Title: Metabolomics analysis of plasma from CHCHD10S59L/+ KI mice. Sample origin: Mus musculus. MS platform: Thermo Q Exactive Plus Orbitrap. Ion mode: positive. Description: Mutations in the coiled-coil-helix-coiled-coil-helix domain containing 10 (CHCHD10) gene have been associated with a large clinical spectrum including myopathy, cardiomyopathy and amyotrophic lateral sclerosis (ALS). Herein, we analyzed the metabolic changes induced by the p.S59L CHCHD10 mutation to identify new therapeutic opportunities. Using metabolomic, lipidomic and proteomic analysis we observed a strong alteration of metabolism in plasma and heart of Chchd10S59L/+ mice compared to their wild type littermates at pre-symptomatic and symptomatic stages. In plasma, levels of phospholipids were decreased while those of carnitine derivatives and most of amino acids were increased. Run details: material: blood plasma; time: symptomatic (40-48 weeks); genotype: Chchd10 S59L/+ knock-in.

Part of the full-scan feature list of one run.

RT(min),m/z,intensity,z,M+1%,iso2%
11.26,132.077,6.2e5,-,-,-
11.26,496.341,4.6e5,1,29,-
11.26,303.885,4.2e5,-,-,-
11.26,204.124,4.1e5,-,-,-
11.26,128.951,3.6e5,-,-,-
11.26,111.056,3.6e5,-,-,-
11.27,72.082,4.5e5,-,-,-
11.28,283.141,4.1e5,1,18,-
11.29,454.222,6.4e5,-,-,-
11.32,310.197,6.0e5,-,-,-
11.33,496.341,4.5e5,-,-,-
11.34,104.108,1.1e6,-,-,-
11.35,440.242,1.0e6,1,25,-
11.35,480.237,9.5e5,1,22,-
11.36,61.041,5.7e5,-,-,-
11.37,83.061,1.1e6,-,-,-
11.37,104.108,1.5e6,1,7,-
11.37,162.113,1.3e6,1,7,-
11.42,144.102,2.0e6,1,8,-
11.42,532.305,7.3e5,1,30,-
11.42,590.311,4.0e5,1,34,-
11.43,266.656,5.5e5,-,-,-
11.43,509.336,3.6e5,1,31,-
11.43,275.661,9.2e5,2,27,-
11.44,132.066,9.7e5,1,6,-
11.45,229.119,1.5e6,1,14,-
11.45,102.055,4.8e5,-,-,-
11.45,236.096,3.1e5,-,-,-
11.46,247.093,9.6e5,1,14,-
11.46,203.103,3.5e5,-,-,-
11.46,381.875,3.4e5,1,25,-
11.46,86.061,6.3e5,-,-,-
11.46,112.076,5.6e5,-,-,-
11.47,132.066,1.1e6,-,-,-
11.47,144.983,3.5e5,-,-,-
11.47,143.082,1.3e6,-,-,-
11.47,114.092,5.0e5,-,-,-
11.48,124.087,3.7e5,-,-,-
11.49,480.237,3.9e5,1,24,-
11.50,162.113,2.1e6,1,7,-
11.50,132.077,9.3e5,-,-,-
11.50,138.055,6.8e5,-,-,-
11.50,81.046,4.1e5,-,-,-
11.50,204.124,3.5e5,-,-,-
11.50,160.134,3.5e5,-,-,-
11.50,542.175,3.5e5,1,26,-
11.50,205.119,3.3e5,-,-,-
11.51,271.591,5.3e5,2,31,-
11.51,149.024,3.4e5,-,-,-
11.51,496.341,1.1e6,1,23,-
11.51,61.041,6.1e5,-,-,-
11.51,550.316,4.2e5,-,-,-
11.52,178.087,4.0e5,-,-,-
11.52,152.071,3.4e5,-,-,-
11.53,466.222,1.1e6,1,22,-
11.53,566.311,6.9e5,-,-,-
11.53,367.993,4.7e5,-,-,-
11.54,448.211,5.3e5,-,-,-
11.54,464.242,3.5e5,1,23,-
11.55,144.102,1.6e6,1,6,-
11.55,223.989,1.1e6,-,-,-
11.55,132.077,9.7e5,-,-,-
11.55,119.090,9.0e5,-,-,-
11.55,138.055,8.4e5,-,-,-
11.55,81.046,6.8e5,-,-,-
11.55,186.957,5.7e5,-,-,-
11.55,204.124,4.8e5,-,-,-
11.55,70.066,4.5e5,-,-,-
11.55,170.118,4.5e5,-,-,-
11.55,160.134,4.5e5,-,-,-
11.55,158.962,4.5e5,-,-,-
11.55,102.056,4.1e5,-,-,-
11.55,200.973,4.1e5,-,-,-
11.55,99.056,4.0e5,-,-,-
11.55,86.097,3.5e5,-,-,-
11.55,69.046,3.4e5,-,-,-
11.55,349.019,3.4e5,-,-,-
11.55,113.072,3.1e5,-,-,-
11.58,216.064,1.2e6,-,-,-
11.59,144.102,2.0e6,-,-,-
11.59,223.989,1.0e6,-,-,-
11.59,138.055,9.6e5,-,-,-
11.59,132.077,8.5e5,-,-,-
11.59,114.067,6.8e5,-,-,-
11.59,186.957,6.7e5,-,-,-
11.59,158.118,6.4e5,-,-,-
11.59,81.046,6.2e5,-,-,-
11.59,204.124,6.1e5,-,-,-
11.59,160.134,5.8e5,-,-,-
11.59,129.066,5.3e5,-,-,-
11.59,200.973,5.2e5,-,-,-
11.59,349.019,5.2e5,-,-,-
11.59,158.962,5.0e5,-,-,-
11.59,170.118,4.8e5,-,-,-
11.59,128.951,4.8e5,-,-,-
11.59,111.056,4.4e5,-,-,-
11.59,99.056,3.8e5,-,-,-
11.59,169.978,3.6e5,-,-,-
11.59,86.097,3.1e5,-,-,-
11.59,97.040,3.0e5,-,-,-
11.59,496.341,5.3e5,1,26,-
11.60,438.227,2.0e6,1,22,4
11.64,212.104,3.7e5,1,12,-
11.65,100.076,4.3e5,-,-,-
11.67,442.222,1.7e6,1,20,5
11.67,86.061,5.9e5,-,-,-
11.67,466.222,5.5e5,1,19,-
11.67,426.227,3.6e5,1,20,-
11.68,104.108,2.1e6,-,-,-
11.68,162.113,1.4e6,1,8,-
11.68,144.102,8.7e5,-,-,-
11.68,138.055,4.3e5,-,-,-
11.68,81.046,3.2e5,-,-,-
11.68,186.957,3.2e5,-,-,-
11.71,608.322,3.8e5,1,35,-
11.72,496.341,4.2e5,1,29,-
11.76,104.108,1.1e6,-,-,-
11.77,88.076,1.9e6,-,-,-
11.77,141.066,1.1e6,1,9,-
11.78,424.211,4.3e5,1,18,-
11.80,81.046,4.1e5,-,-,-
11.81,104.108,1.9e6,1,5,-
11.81,162.113,1.4e6,1,7,-
11.81,144.102,7.3e5,1,9,-
11.81,223.989,4.9e5,-,-,-
11.81,132.077,4.0e5,-,-,-
11.81,138.055,3.9e5,1,10,-
11.81,111.056,3.4e5,-,-,-
11.81,303.885,3.3e5,-,-,-
11.82,434.195,5.9e5,1,22,-
11.83,114.092,4.7e5,-,-,-
11.86,428.206,9.9e5,1,17,-
11.86,114.092,4.8e5,-,-,-
11.87,468.237,3.6e5,1,24,-
11.88,440.242,4.2e5,1,23,-
11.90,104.108,1.7e6,1,6,-
11.90,162.113,1.1e6,1,8,-
11.90,144.102,6.4e5,1,7,-
11.90,72.082,4.8e5,-,-,-
11.90,138.055,3.7e5,-,-,-
11.92,129.066,4.9e5,-,-,-
11.98,60.045,4.5e5,-,-,-
11.99,571.345,5.1e5,1,20,-
12.00,295.177,7.9e5,1,15,-
12.00,570.342,1.8e6,-,-,-
12.01,496.341,4.3e5,-,-,-
12.01,492.792,4.5e5,2,51,-
12.01,138.055,3.1e5,-,-,-
12.02,162.113,1.4e6,1,7,-
12.02,144.102,8.3e5,1,8,-
12.02,223.989,6.1e5,-,-,-
12.02,81.046,4.7e5,-,-,-
12.02,132.077,4.1e5,-,-,-
12.02,303.885,3.9e5,-,-,-
12.02,186.957,3.3e5,-,-,-
12.02,99.056,3.0e5,-,-,-
12.03,212.104,3.0e5,-,-,-
12.04,454.222,3.4e5,1,21,-
12.04,438.227,3.4e5,1,25,-
12.05,60.045,3.2e5,-,-,-
12.06,469.241,7.0e5,1,18,-
12.06,72.082,4.1e5,-,-,-
12.07,241.155,3.4e5,-,-,-
12.07,147.077,3.5e5,-,-,-
12.11,420.180,4.1e5,-,-,-
12.11,315.153,1.2e6,1,11,-
12.13,475.790,1.6e6,2,57,-
12.14,104.108,1.7e6,1,5,-
12.14,162.113,9.9e5,1,9,-
12.14,144.102,6.1e5,-,-,-
12.14,86.061,5.6e5,-,-,-
12.14,119.090,5.4e5,-,-,-
12.14,72.082,4.5e5,1,6,-
12.14,223.989,4.0e5,-,-,-
12.14,138.055,3.5e5,-,-,-
12.14,81.046,3.3e5,-,-,-
12.14,349.019,3.0e5,-,-,-
12.18,459.145,5.3e5,1,28,-
12.20,496.341,3.0e5,-,-,-
12.21,469.789,6.8e5,2,48,-
12.22,478.777,6.3e5,2,57,-
12.24,114.092,4.8e5,-,-,-
12.24,484.232,3.6e5,1,24,-
12.26,114.092,4.7e5,-,-,-
12.26,162.113,6.7e5,-,-,-
12.26,144.102,4.3e5,-,-,-
12.27,104.108,1.4e6,-,-,-
12.33,86.061,5.9e5,-,-,-
12.34,114.092,4.8e5,-,-,-
12.34,144.102,3.4e5,-,-,-
12.36,60.045,4.9e5,-,-,-
12.37,104.108,1.3e6,-,-,-
12.37,162.113,6.3e5,-,-,-
12.37,223.989,4.3e5,-,-,-
12.40,414.190,1.0e6,1,19,3
12.40,565.327,5.3e5,1,29,6
12.42,248.114,6.9e5,1,10,-
12.44,112.076,5.4e5,-,-,-
12.44,408.180,9.7e5,-,-,-
12.44,130.050,9.0e5,1,7,-
